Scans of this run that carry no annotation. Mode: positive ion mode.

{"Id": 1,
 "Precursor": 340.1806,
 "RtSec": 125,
 "x": [110.071,120.080,125.071,130.055,134.073,138.064,147.077,155.092,180.078,195.075,195.115,205.074,249.098,266.125,272.074,287.120,305.131,323.145],
 "intensity": [0.811,0.606,0.233,0.239,0.338,0.260,0.233,0.821,1.000,0.215,0.416,0.296,0.286,0.384,0.262,0.245,0.406,0.364]}

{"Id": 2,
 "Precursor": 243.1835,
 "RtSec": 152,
 "x": [81.072,84.044,84.081,95.060,95.086,101.023,102.092,103.094,110.069,117.075,120.080,123.117,128.051,128.107,130.065,141.099,154.075,212.083],
 "intensity": [0.098,0.045,0.177,0.052,0.061,0.053,1.000,0.081,0.051,0.046,0.198,0.349,0.046,0.158,0.258,0.048,0.058,0.045]}

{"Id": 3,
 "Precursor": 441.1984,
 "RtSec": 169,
 "x": [110.070,116.071,117.075,120.080,139.050,181.062,183.149,187.108,199.072,200.141,201.124,213.086,213.123,214.126,215.139,227.066,244.166,298.141],
 "intensity": [0.082,1.000,0.067,0.049,0.051,0.153,0.056,0.076,0.127,0.079,0.060,0.098,0.508,0.099,0.086,0.152,0.069,0.078]}

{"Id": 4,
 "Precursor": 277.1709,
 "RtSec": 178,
 "x": [84.044,86.099,100.074,103.056,107.050,120.080,130.051,146.060,147.076,149.021,169.133,183.151,184.076,185.072,211.144,227.100,244.129,264.205],
 "intensity": [0.443,0.267,0.272,0.272,0.289,0.398,0.665,0.250,0.357,0.231,0.434,1.000,0.331,0.225,0.451,0.362,0.225,0.268]}

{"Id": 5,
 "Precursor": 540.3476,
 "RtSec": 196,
 "x": [86.099,98.063,126.058,183.152,184.155,195.117,211.148,212.150,213.125,215.143,233.153,308.202,312.197,330.208,331.209,427.262,428.264,540.346],
 "intensity": [0.101,0.064,0.148,0.584,0.080,0.108,0.460,0.092,0.071,0.114,0.092,0.185,0.056,0.294,0.059,1.000,0.247,0.109]}

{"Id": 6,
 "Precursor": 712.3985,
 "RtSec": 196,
 "x": [116.073,183.153,187.075,211.148,213.126,217.122,218.124,286.145,294.184,312.197,313.201,383.198,409.249,427.262,428.263,496.283,597.331,598.330],
 "intensity": [0.129,0.593,0.145,0.568,0.216,0.717,0.120,0.119,0.124,1.000,0.201,0.139,0.156,0.858,0.167,0.143,0.303,0.114]}

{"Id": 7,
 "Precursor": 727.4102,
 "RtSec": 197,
 "x": [155.084,186.127,214.124,243.138,244.133,256.133,284.129,285.132,300.160,369.218,397.213,398.216,496.283,514.295,515.298,516.302,610.328,727.409],
 "intensity": [0.184,0.164,0.069,0.053,0.057,0.068,0.846,0.134,0.056,0.223,0.463,0.086,0.071,1.000,0.247,0.061,0.049,0.098]}

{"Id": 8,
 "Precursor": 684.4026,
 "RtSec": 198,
 "x": [86.099,133.063,185.168,197.131,213.090,213.162,215.142,230.118,231.120,243.138,244.140,329.186,356.223,357.226,427.297,455.292,456.298,684.398],
 "intensity": [0.054,0.035,0.046,0.024,0.068,0.030,0.172,1.000,0.108,0.806,0.144,0.064,0.375,0.071,0.035,0.093,0.033,0.031]}

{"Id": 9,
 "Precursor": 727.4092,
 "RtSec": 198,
 "x": [155.083,186.127,213.127,215.141,243.137,244.134,256.133,284.128,285.132,369.219,370.219,397.213,398.216,514.295,515.297,516.301,610.324,727.409],
 "intensity": [0.172,0.177,0.084,0.070,0.067,0.129,0.062,0.824,0.105,0.182,0.063,0.403,0.096,1.000,0.260,0.059,0.064,0.090]}

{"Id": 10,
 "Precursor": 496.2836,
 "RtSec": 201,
 "x": [141.068,155.084,169.064,183.080,183.153,184.156,211.147,231.173,238.121,266.117,267.120,283.145,328.227,346.189,351.207,352.210,353.211,379.203],
 "intensity": [0.035,0.039,0.082,0.207,1.000,0.113,0.100,0.035,0.155,0.920,0.120,0.028,0.065,0.029,0.820,0.207,0.033,0.080]}

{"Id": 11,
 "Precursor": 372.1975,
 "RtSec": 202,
 "x": [100.077,105.071,116.072,120.082,128.072,129.105,130.066,132.083,133.087,134.099,169.134,201.142,202.146,212.105,229.137,257.132,275.143,283.080],
 "intensity": [0.050,0.137,0.065,0.097,0.484,0.046,0.037,1.000,0.104,0.038,0.037,0.509,0.077,0.038,0.131,0.087,0.103,0.043]}

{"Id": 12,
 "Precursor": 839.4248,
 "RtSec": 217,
 "x": [155.084,183.151,230.115,256.132,284.128,300.161,337.230,365.222,369.216,397.212,398.216,496.282,497.285,593.301,594.328,595.339,643.338,644.342],
 "intensity": [0.286,0.136,0.111,0.194,1.000,0.118,0.170,0.138,0.243,0.737,0.145,0.356,0.144,0.178,0.157,0.134,0.863,0.219]}

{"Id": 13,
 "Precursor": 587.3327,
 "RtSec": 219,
 "x": [116.072,127.090,155.085,183.154,184.156,189.129,199.113,211.149,213.129,217.139,227.107,229.157,244.133,284.143,286.183,287.189,344.189,587.329],
 "intensity": [0.148,0.354,0.699,0.959,0.179,0.301,0.176,0.453,0.259,0.208,0.218,0.143,0.168,0.309,1.000,0.226,0.412,0.167]}

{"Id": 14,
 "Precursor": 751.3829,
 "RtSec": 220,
 "x": [136.080,166.091,169.138,197.134,209.100,233.133,261.129,263.145,264.149,326.178,327.181,342.191,360.200,374.181,461.251,489.245,490.249,751.380],
 "intensity": [0.132,0.285,0.173,0.231,0.114,0.450,0.544,0.831,0.165,0.446,0.123,0.134,0.291,0.129,0.180,1.000,0.220,0.658]}

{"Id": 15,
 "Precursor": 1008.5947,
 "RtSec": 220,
 "x": [101.074,197.133,213.129,230.121,274.099,339.209,438.292,468.259,567.326,568.325,581.345,680.414,681.422,682.411,779.483,780.487,781.496,1008.594],
 "intensity": [0.180,0.132,0.449,0.245,0.117,0.161,0.091,0.241,0.296,0.111,0.128,0.436,0.154,0.093,1.000,0.480,0.129,0.676]}

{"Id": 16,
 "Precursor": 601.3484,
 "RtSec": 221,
 "x": [120.084,127.089,155.085,164.086,169.138,183.154,197.132,203.144,211.151,229.158,230.119,249.141,277.171,279.147,300.199,302.156,326.214,487.275],
 "intensity": [0.288,0.557,0.917,0.534,0.333,0.998,0.263,0.334,1.000,0.310,0.302,0.276,0.489,0.333,0.833,0.273,0.289,0.253]}

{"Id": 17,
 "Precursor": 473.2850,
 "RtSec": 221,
 "x": [98.063,120.084,126.058,155.085,167.121,195.117,217.138,218.141,245.133,246.137,263.144,279.176,280.180,284.130,342.185,360.198,376.229,473.285],
 "intensity": [0.124,0.511,0.160,0.110,0.099,0.117,1.000,0.159,0.437,0.094,0.181,0.472,0.103,0.180,0.086,0.206,0.489,0.564]}

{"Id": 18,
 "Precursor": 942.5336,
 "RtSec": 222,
 "x": [169.138,284.131,300.162,369.222,383.200,397.215,468.289,496.285,497.290,567.360,595.355,596.359,625.333,724.401,725.403,811.434,843.458,942.532],
 "intensity": [0.057,0.213,0.063,0.094,0.202,0.240,0.136,0.341,0.106,0.056,0.202,0.083,0.077,0.142,0.086,0.066,0.087,1.000]}

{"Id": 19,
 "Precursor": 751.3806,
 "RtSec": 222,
 "x": [136.078,166.092,169.138,197.134,213.128,233.135,244.134,245.132,261.129,263.143,264.145,326.176,360.196,461.248,489.242,490.248,588.311,751.382],
 "intensity": [0.210,0.270,0.291,0.265,0.202,0.352,0.242,0.177,0.596,0.793,0.167,0.626,0.292,0.194,0.974,0.296,0.211,1.000]}

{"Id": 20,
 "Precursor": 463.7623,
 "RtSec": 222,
 "x": [120.084,167.123,169.137,181.101,195.117,197.133,217.139,227.109,245.121,246.128,294.186,342.188,343.191,358.219,427.278,441.259,455.274,456.276],
 "intensity": [0.399,0.090,0.249,0.138,0.179,0.243,0.506,0.087,1.000,0.094,0.109,0.336,0.092,0.098,0.152,0.108,0.318,0.109]}

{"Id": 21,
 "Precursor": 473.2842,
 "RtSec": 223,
 "x": [98.062,120.083,126.057,195.117,211.148,217.138,218.140,229.160,245.132,263.144,279.174,280.176,284.129,342.187,360.198,376.228,377.229,473.283],
 "intensity": [0.153,0.623,0.190,0.114,0.094,1.000,0.176,0.131,0.523,0.231,0.562,0.095,0.124,0.097,0.281,0.533,0.132,0.700]}

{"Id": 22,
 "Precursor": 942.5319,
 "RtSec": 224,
 "x": [197.131,213.127,217.137,229.159,230.117,244.136,245.129,284.129,383.198,397.212,496.290,497.283,595.353,596.357,625.329,724.401,843.469,942.528],
 "intensity": [0.164,0.192,0.137,0.218,0.243,0.208,0.136,0.171,0.290,0.225,0.212,0.147,0.221,0.122,0.152,0.162,0.118,1.000]}

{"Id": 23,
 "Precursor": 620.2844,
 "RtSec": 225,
 "x": [116.073,120.083,136.077,183.152,184.078,213.126,217.137,218.140,229.159,233.100,235.148,245.132,246.136,261.096,263.143,344.130,360.196,361.201],
 "intensity": [0.258,0.175,0.143,0.196,0.325,0.135,1.000,0.141,0.130,0.121,0.159,0.853,0.137,0.121,0.383,0.203,0.391,0.121]}

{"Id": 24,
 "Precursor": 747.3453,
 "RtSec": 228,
 "x": [116.074,129.104,147.114,155.082,183.150,211.143,213.126,217.137,226.157,229.155,230.115,232.066,244.167,245.171,329.119,357.114,358.116,747.344],
 "intensity": [0.032,0.108,0.102,0.047,0.032,0.034,0.041,0.060,0.095,0.049,0.046,0.066,1.000,0.132,0.076,0.291,0.055,0.575]}

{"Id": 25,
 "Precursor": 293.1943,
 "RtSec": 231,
 "x": [96.997,157.054,171.071,189.080,193.075,193.121,194.085,195.090,202.121,207.091,211.131,212.096,213.101,230.107,231.109,239.107,248.117,257.117],
 "intensity": [0.066,0.117,0.117,0.260,0.097,0.085,0.375,0.076,0.067,0.091,0.086,0.750,0.095,1.000,0.121,0.175,0.431,0.089]}

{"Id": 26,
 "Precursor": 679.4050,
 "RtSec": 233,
 "x": [102.055,116.071,120.079,136.075,169.130,183.150,197.128,211.144,213.123,214.127,217.126,229.154,230.113,302.138,308.194,312.189,537.302,638.354],
 "intensity": [0.047,0.189,0.053,0.057,0.064,0.111,0.057,0.105,1.000,0.101,0.050,0.076,0.089,0.047,0.070,0.069,0.043,0.059]}

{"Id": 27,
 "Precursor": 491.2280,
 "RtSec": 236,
 "x": [104.054,110.071,116.070,120.080,129.101,130.064,136.074,143.114,183.150,184.074,206.100,213.123,214.125,217.131,226.120,227.096,229.152,251.117],
 "intensity": [0.050,0.059,0.238,0.048,0.057,0.108,0.052,0.072,0.050,0.111,0.087,1.000,0.091,0.066,0.076,0.071,0.048,0.181]}

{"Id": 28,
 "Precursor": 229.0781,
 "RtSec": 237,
 "x": [86.097,110.071,114.091,154.062,155.068,170.082,173.028,180.066,181.076,182.082,183.085,186.037,213.048,214.054,214.098,215.057,216.052,229.078],
 "intensity": [0.024,0.026,0.045,0.037,0.057,0.074,0.064,0.030,0.151,0.278,0.078,0.034,0.042,1.000,0.032,0.114,0.101,0.372]}

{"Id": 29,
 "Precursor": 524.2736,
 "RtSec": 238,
 "x": [98.060,110.070,116.070,120.080,167.115,169.131,183.145,197.127,217.132,245.128,284.124,366.156,426.210,426.713,474.738,475.240,508.246,509.250],
 "intensity": [0.269,0.236,0.268,0.449,0.226,0.755,0.215,0.248,0.281,0.259,0.325,0.259,0.573,0.230,1.000,0.306,0.208,0.221]}

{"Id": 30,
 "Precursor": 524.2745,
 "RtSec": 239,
 "x": [98.059,110.070,116.071,120.078,136.076,147.077,156.078,169.133,217.132,230.116,377.167,425.204,426.210,426.712,474.738,475.240,480.254,508.245],
 "intensity": [0.253,0.305,0.503,0.446,0.289,0.310,0.247,0.701,0.449,0.256,0.260,0.471,0.289,0.554,1.000,0.317,0.315,0.331]}

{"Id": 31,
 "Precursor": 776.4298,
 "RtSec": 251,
 "x": [86.098,169.134,195.077,197.131,209.091,217.131,230.114,245.116,296.197,331.164,342.180,358.209,395.263,455.266,583.328,708.409,725.419,774.384],
 "intensity": [0.089,0.097,0.104,0.180,0.077,0.105,0.301,1.000,0.164,0.114,0.113,0.085,0.086,0.111,0.208,0.088,0.170,0.144]}

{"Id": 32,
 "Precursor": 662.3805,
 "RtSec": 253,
 "x": [120.083,169.137,197.127,201.085,209.094,213.128,229.159,230.120,242.152,244.133,245.116,298.181,326.214,397.247,455.273,496.319,497.326,583.327],
 "intensity": [0.150,0.167,0.298,0.172,0.167,0.238,0.206,0.184,0.142,0.150,1.000,0.186,0.144,0.223,0.234,0.158,0.150,0.338]}

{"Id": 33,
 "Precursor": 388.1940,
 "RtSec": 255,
 "x": [130.068,132.081,146.061,156.085,159.096,183.095,184.080,185.084,188.076,188.150,205.138,211.093,213.126,216.146,229.102,230.106,233.193,240.072],
 "intensity": [0.319,0.064,0.106,0.131,0.071,0.401,1.000,0.101,0.201,0.080,0.067,0.105,0.065,0.069,0.555,0.071,0.080,0.103]}

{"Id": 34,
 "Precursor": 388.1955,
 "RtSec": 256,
 "x": [120.085,130.069,131.072,132.085,133.088,156.084,183.096,184.081,188.148,189.151,205.136,211.090,217.176,229.104,231.155,245.170,273.165,277.162],
 "intensity": [0.114,0.130,0.069,0.554,0.089,0.071,0.167,0.476,1.000,0.120,0.088,0.072,0.075,0.284,0.184,0.139,0.064,0.596]}

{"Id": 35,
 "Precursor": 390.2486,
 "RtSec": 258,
 "x": [105.073,110.077,120.085,129.074,130.069,132.085,133.088,144.084,159.108,184.083,188.148,189.150,229.103,231.154,245.171,246.174,273.167,277.161],
 "intensity": [0.086,0.070,0.297,0.076,0.098,0.545,0.123,0.071,0.068,0.142,1.000,0.167,0.081,0.242,0.227,0.071,0.136,0.500]}

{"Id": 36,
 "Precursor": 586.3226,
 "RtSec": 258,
 "x": [110.102,116.074,183.155,195.117,209.171,210.171,211.150,213.130,229.163,237.167,244.141,263.150,266.193,298.182,312.200,313.203,384.220,441.245],
 "intensity": [0.057,0.089,0.057,0.058,0.161,0.054,0.070,0.112,0.085,0.137,0.070,0.061,0.113,0.085,1.000,0.119,0.062,0.085]}

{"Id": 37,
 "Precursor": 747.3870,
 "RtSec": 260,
 "x": [86.099,116.073,136.079,211.148,229.161,233.134,234.137,261.129,262.131,279.141,372.202,376.195,377.197,441.259,469.253,470.257,604.320,632.326],
 "intensity": [0.068,0.129,0.063,0.053,0.050,1.000,0.151,0.444,0.080,0.060,0.112,0.290,0.080,0.046,0.141,0.056,0.057,0.042]}

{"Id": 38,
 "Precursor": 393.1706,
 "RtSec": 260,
 "x": [82.053,95.068,116.075,120.083,129.107,137.070,149.025,156.034,210.107,235.096,236.121,270.079,275.129,278.158,287.075,305.176,322.149,393.168],
 "intensity": [0.613,0.627,0.937,0.902,0.831,0.606,0.705,0.789,0.662,0.613,0.648,0.613,0.958,1.000,0.620,0.599,0.980,0.754]}

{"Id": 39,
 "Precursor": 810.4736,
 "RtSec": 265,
 "x": [126.057,195.116,200.142,201.124,229.159,230.117,244.130,245.123,263.140,308.200,331.156,360.195,361.197,362.203,411.184,479.584,690.399,764.445],
 "intensity": [0.059,0.055,0.150,0.055,0.072,0.065,0.055,0.086,0.361,0.071,0.060,1.000,0.333,0.079,0.060,0.057,0.059,0.092]}

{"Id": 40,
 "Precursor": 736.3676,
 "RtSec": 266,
 "x": [120.080,169.133,171.155,213.123,230.117,245.131,277.123,310.136,314.156,319.167,419.703,457.719,464.245,513.228,600.814,614.804,630.324,736.363],
 "intensity": [0.242,0.439,0.229,0.342,0.318,0.297,0.227,0.338,0.244,0.282,0.250,0.280,0.248,0.276,0.234,0.231,0.238,1.000]}

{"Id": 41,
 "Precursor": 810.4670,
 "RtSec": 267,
 "x": [116.072,129.099,169.138,195.111,200.140,212.106,215.144,230.168,263.140,296.199,325.177,326.208,360.193,361.196,362.193,428.206,638.353,717.823],
 "intensity": [0.163,0.103,0.122,0.097,0.145,0.087,0.097,0.109,0.467,0.087,0.093,0.155,1.000,0.306,0.129,0.092,0.120,0.085]}

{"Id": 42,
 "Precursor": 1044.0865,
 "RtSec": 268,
 "x": [148.063,209.091,245.114,246.117,308.193,342.182,355.162,455.266,472.293,486.262,555.343,583.328,584.333,827.434,828.429,865.477,933.521,1032.615],
 "intensity": [0.059,0.078,1.000,0.161,0.115,0.066,0.069,0.071,0.056,0.063,0.093,0.333,0.093,0.214,0.170,0.073,0.060,0.073]}

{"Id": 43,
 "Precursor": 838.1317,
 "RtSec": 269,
 "x": [173.126,226.119,230.116,244.126,245.113,245.151,246.114,340.160,342.179,453.246,455.260,537.300,583.318,584.325,635.354,653.352,827.430,828.428],
 "intensity": [0.098,0.214,0.088,0.126,1.000,0.085,0.134,0.114,0.137,0.118,0.094,0.146,0.365,0.129,0.109,0.125,0.086,0.093]}

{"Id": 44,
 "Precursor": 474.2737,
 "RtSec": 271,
 "x": [101.068,110.065,136.073,168.142,170.159,172.100,177.144,181.065,191.146,217.130,237.119,256.236,257.238,280.230,298.267,363.269,381.278,470.361],
 "intensity": [0.111,0.090,0.412,0.099,0.093,0.103,0.138,0.099,0.097,0.090,0.112,1.000,0.136,0.098,0.087,0.090,0.291,0.112]}

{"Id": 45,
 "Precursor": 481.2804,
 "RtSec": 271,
 "x": [110.068,116.067,136.076,141.098,167.083,172.099,181.099,201.080,235.141,238.122,255.265,256.235,257.232,293.257,308.199,339.665,381.281,479.160],
 "intensity": [0.217,0.239,0.405,0.234,0.223,0.272,0.213,0.326,0.205,0.197,0.195,1.000,0.312,0.183,0.209,0.183,0.507,0.187]}

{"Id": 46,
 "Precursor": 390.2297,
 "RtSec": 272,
 "x": [103.053,105.068,120.078,121.080,130.063,132.078,133.080,143.083,171.114,174.125,188.140,189.141,217.163,231.144,245.159,273.151,277.148,278.153],
 "intensity": [0.052,0.151,0.245,0.073,0.088,0.487,0.057,0.069,0.084,0.069,1.000,0.135,0.103,0.209,0.191,0.137,0.459,0.079]}

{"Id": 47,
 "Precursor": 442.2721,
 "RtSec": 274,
 "x": [110.065,120.079,124.034,144.052,168.139,181.047,197.094,197.122,204.096,216.088,234.116,235.209,256.230,257.237,363.264,367.033,381.274,400.170],
 "intensity": [0.196,0.235,0.152,0.149,0.168,0.197,0.151,0.173,0.163,0.159,0.155,0.220,1.000,0.405,0.209,0.154,0.356,0.223]}

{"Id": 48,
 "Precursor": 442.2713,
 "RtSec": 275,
 "x": [130.087,138.088,155.115,168.140,170.037,191.140,197.124,225.118,254.251,256.231,257.232,263.198,280.231,298.241,355.264,363.269,381.275,382.278],
 "intensity": [0.071,0.118,0.059,0.100,0.057,0.063,0.067,0.053,0.168,1.000,0.116,0.057,0.065,0.048,0.051,0.068,0.295,0.107]}

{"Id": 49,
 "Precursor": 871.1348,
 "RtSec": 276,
 "x": [195.108,199.104,226.106,227.096,229.115,340.150,342.169,344.172,345.174,357.177,358.207,427.253,453.233,455.257,583.302,584.311,636.318,653.345],
 "intensity": [0.210,0.232,0.188,0.614,0.209,0.427,0.282,1.000,0.195,0.174,0.184,0.212,0.392,0.248,0.763,0.246,0.265,0.334]}

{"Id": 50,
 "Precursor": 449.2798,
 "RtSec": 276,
 "x": [155.115,168.140,171.145,191.140,197.125,200.097,201.084,227.180,241.074,254.251,256.232,257.235,297.258,298.246,363.267,381.275,382.277,447.279],
 "intensity": [0.094,0.123,0.077,0.116,0.121,0.148,0.093,0.071,0.091,0.109,1.000,0.214,0.071,0.081,0.114,0.408,0.127,0.141]}

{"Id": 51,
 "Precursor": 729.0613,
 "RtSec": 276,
 "x": [120.077,129.099,169.129,195.112,197.123,199.103,200.134,215.133,217.124,227.093,229.117,245.118,342.174,344.170,455.253,486.263,583.311,638.338],
 "intensity": [0.262,0.271,0.241,0.306,0.258,0.361,1.000,0.237,0.237,0.421,0.279,0.359,0.302,0.654,0.247,0.285,0.578,0.350]}

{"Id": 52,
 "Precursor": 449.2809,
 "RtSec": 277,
 "x": [168.141,171.145,191.143,197.124,200.098,201.085,212.095,225.117,230.108,241.074,254.252,256.232,257.236,280.233,297.258,363.265,381.275,382.277],
 "intensity": [0.084,0.076,0.069,0.093,0.142,0.067,0.058,0.081,0.063,0.069,0.143,1.000,0.146,0.104,0.095,0.066,0.334,0.090]}

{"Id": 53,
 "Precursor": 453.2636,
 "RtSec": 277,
 "x": [109.101,116.066,214.211,251.168,254.253,256.232,257.236,318.171,337.724,360.722,361.230,364.231,373.239,381.275,408.737,417.745,446.221,453.261],
 "intensity": [0.028,0.029,0.026,0.026,0.029,1.000,0.198,0.030,0.034,0.045,0.034,0.034,0.044,0.039,0.031,0.080,0.037,0.252]}

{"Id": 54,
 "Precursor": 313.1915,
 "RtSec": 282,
 "x": [105.022,140.046,149.056,167.057,168.059,183.101,185.002,185.068,186.071,195.051,206.052,213.062,231.120,268.105,271.149,272.161,273.121,313.192],
 "intensity": [0.160,0.140,0.263,0.520,0.151,0.134,0.136,1.000,0.199,0.271,0.149,0.298,0.136,0.144,0.260,0.166,0.151,0.702]}

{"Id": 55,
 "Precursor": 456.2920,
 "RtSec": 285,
 "x": [110.073,168.137,172.091,185.157,191.145,200.098,217.085,241.078,256.234,257.236,263.206,280.231,297.257,315.267,363.266,381.281,382.278,424.766],
 "intensity": [0.120,0.109,0.082,0.088,0.083,0.161,0.087,0.132,1.000,0.143,0.089,0.099,0.121,0.087,0.090,0.394,0.101,0.089]}

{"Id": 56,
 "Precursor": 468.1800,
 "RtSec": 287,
 "x": [95.012,102.092,114.054,116.067,129.101,161.042,212.125,229.069,230.057,231.123,256.234,257.064,258.047,259.061,297.126,325.124,326.128,468.181],
 "intensity": [0.327,0.172,0.121,0.321,0.117,0.103,0.161,0.265,0.099,0.149,0.196,0.350,0.221,0.085,0.119,1.000,0.255,0.361]}

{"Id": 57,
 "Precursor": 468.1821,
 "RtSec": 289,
 "x": [95.013,102.090,116.069,120.079,212.127,230.075,231.121,254.253,256.236,257.065,257.236,259.049,298.241,325.126,326.132,381.282,382.280,468.185],
 "intensity": [0.500,0.274,0.541,0.586,0.381,0.206,0.240,0.236,0.999,0.351,0.321,0.249,0.240,1.000,0.285,0.531,0.254,0.442]}

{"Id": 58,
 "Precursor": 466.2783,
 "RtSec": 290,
 "x": [110.070,120.080,124.077,186.092,191.142,197.125,219.147,229.072,231.119,249.120,254.256,256.236,257.063,257.241,280.237,297.260,325.124,381.280],
 "intensity": [0.114,0.754,0.116,0.128,0.166,0.163,0.132,0.114,0.133,0.128,0.186,1.000,0.131,0.148,0.130,0.235,0.328,0.541]}

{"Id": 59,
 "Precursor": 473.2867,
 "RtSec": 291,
 "x": [102.092,109.074,110.069,117.063,120.080,144.059,191.146,197.129,227.189,256.234,257.237,283.117,325.232,363.274,366.168,381.277,382.288,441.741],
 "intensity": [0.201,0.128,0.176,0.136,0.275,0.152,0.217,0.217,0.237,1.000,0.269,0.187,0.128,0.141,0.155,0.174,0.256,0.203]}

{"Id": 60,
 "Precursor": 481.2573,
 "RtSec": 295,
 "x": [84.049,133.092,172.096,188.067,218.132,236.096,240.133,255.162,269.128,278.134,311.701,319.149,322.061,327.060,335.146,415.651,458.442,481.258],
 "intensity": [0.095,0.095,0.090,0.152,0.089,0.096,0.138,0.102,0.093,0.091,0.099,0.127,0.116,0.091,0.110,0.098,0.093,1.000]}

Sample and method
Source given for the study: environmental samples
Mass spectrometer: maXis
Preparation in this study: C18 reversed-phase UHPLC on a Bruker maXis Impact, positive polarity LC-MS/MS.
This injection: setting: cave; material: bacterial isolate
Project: Cave Bacteria Metabolic Profiling
